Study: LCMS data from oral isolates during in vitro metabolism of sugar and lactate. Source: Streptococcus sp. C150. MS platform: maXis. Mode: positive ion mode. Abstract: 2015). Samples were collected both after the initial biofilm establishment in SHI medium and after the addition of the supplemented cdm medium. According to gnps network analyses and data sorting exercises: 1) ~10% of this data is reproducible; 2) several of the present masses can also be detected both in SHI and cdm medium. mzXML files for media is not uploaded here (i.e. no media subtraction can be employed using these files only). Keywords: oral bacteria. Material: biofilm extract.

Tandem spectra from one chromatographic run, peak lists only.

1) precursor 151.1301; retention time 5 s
118.9273: 614, 120.0799: 1080, 134.0964: 2996, 135.1039: 9999, 151.1299: 2132

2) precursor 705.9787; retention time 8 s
337.9838: 989, 365.1372: 800, 432.6866: 1705, 449.1512: 905, 482.0540: 905, 518.9902: 1116, 523.7936: 821, 574.0027: 926, 576.9150: 947, 580.9086: 779, 582.0172: 884, 602.0327: 1179, 620.1593: 884, 622.0242: 779, 626.9030: 737, 643.4297: 716, 644.0103: 9999, 645.0006: 3115, 647.5506: 716, 648.4879: 716, 686.9825: 1095, 705.9838: 1263

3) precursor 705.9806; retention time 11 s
324.9476: 1374, 325.9888: 1131, 368.0371: 975, 397.9437: 1108, 408.9043: 1286, 420.0382: 1153, 432.8565: 975, 487.8393: 1352, 506.8792: 1219, 520.0110: 1108, 525.3026: 1197, 539.9966: 1042, 544.9324: 1885, 548.5063: 1020, 552.8262: 1241, 582.0222: 1286, 597.9599: 1442, 600.3904: 1108, 602.0283: 2107, 644.0089: 9999, 646.0097: 1575, 705.9865: 1529

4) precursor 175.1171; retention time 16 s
106.9476: 893, 116.0682: 1900, 118.0851: 1940, 119.0966: 1083, 130.0957: 1767, 158.0927: 2472, 175.1173: 9999

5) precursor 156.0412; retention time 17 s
93.0420: 791, 95.0559: 626, 96.9219: 803, 110.0702: 2042, 112.0518: 1276, 113.0548: 519, 114.0537: 767, 121.0354: 602, 135.0144: 496, 137.0454: 602, 156.0415: 9999

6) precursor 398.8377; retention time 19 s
124.9375: 803, 146.0227: 679, 150.9700: 654, 164.9313: 2272, 180.0352: 839, 180.9031: 9999, 182.9028: 679, 198.9857: 1333, 204.0541: 852, 217.0312: 2209, 218.8784: 679, 219.0263: 1099, 220.0282: 1099, 233.0847: 704, 254.8644: 864, 262.9077: 803, 282.8586: 1148, 300.8584: 2124, 309.9465: 691, 376.0104: 778, 383.8424: 839, 397.1490: 704

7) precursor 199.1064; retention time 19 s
97.0278: 2451, 98.9832: 3191, 104.0491: 1556, 107.0610: 1245, 110.0719: 1265, 119.0142: 1167, 120.0151: 1343, 121.0748: 1225, 122.0403: 1167, 123.0891: 1225, 128.9851: 1206, 135.0553: 3891, 138.0655: 1245, 141.0301: 1245, 153.0712: 1323, 162.0767: 1439, 163.0595: 1615, 170.0930: 1265, 177.0276: 1304, 189.0073: 1167, 197.1287: 2627, 199.1076: 9999

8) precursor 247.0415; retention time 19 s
108.0847: 1209, 116.0732: 1137, 118.0882: 1282, 135.0063: 1101, 136.9310: 2093, 141.0300: 1282, 142.0860: 1155, 148.0812: 1065, 155.0267: 1137, 156.0319: 1335, 157.0628: 1246, 165.0358: 1444, 186.9034: 1029, 191.0374: 1029, 199.1118: 1047, 200.0425: 1209, 201.0486: 1065, 204.0575: 1209, 211.1479: 1246, 229.0295: 4187, 245.0632: 1101, 247.0405: 9999

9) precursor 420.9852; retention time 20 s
114.9011: 733, 124.9346: 857, 131.0136: 685, 136.9361: 629, 142.9481: 9999, 142.9985: 666, 144.9503: 1000, 164.9258: 609, 180.9762: 590, 192.0095: 714, 232.0040: 724, 240.9154: 1047, 243.9024: 648, 246.9923: 619, 258.9280: 600, 270.9309: 991, 304.9559: 600, 316.0087: 619, 323.0089: 5751, 324.0097: 695, 340.4141: 762, 382.8912: 609

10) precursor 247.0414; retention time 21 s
98.9821: 865, 103.0525: 825, 109.1029: 838, 114.0875: 959, 116.0705: 1460, 118.0851: 2202, 136.9292: 1149, 141.0242: 1027, 143.0864: 825, 155.0266: 1041, 155.0757: 825, 161.0283: 1041, 172.9546: 959, 173.0383: 1554, 187.0203: 905, 202.0119: 1054, 229.0290: 2351, 229.1148: 825, 244.9508: 825, 244.9726: 1554, 245.1211: 892, 247.0413: 9999

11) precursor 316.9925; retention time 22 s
118.9187: 2036, 136.9308: 9999, 147.9987: 1178, 150.0565: 1214, 154.9417: 3447, 168.9680: 1268, 171.9744: 1178, 173.0881: 1178, 180.9595: 4357, 187.0709: 1125, 190.9637: 1125, 196.0624: 1142, 198.9427: 1161, 199.0639: 1857, 209.0246: 1339, 212.9416: 1178, 226.9624: 4250, 229.0340: 1767, 235.0420: 1803, 244.9730: 4411, 249.0639: 1125, 273.2268: 1161

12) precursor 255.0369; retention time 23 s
95.0131: 977, 103.0384: 936, 115.0356: 1316, 119.0357: 950, 129.0182: 2903, 131.0317: 1262, 143.0323: 1832, 157.0148: 2563, 161.0442: 2986, 171.0280: 2239, 171.9066: 895, 189.0387: 9999, 189.0781: 895, 191.0504: 895, 203.0535: 6552, 207.0479: 1262, 210.9904: 1031, 213.0329: 1506, 219.0477: 1424, 221.0660: 2837, 222.0644: 923, 242.9862: 950
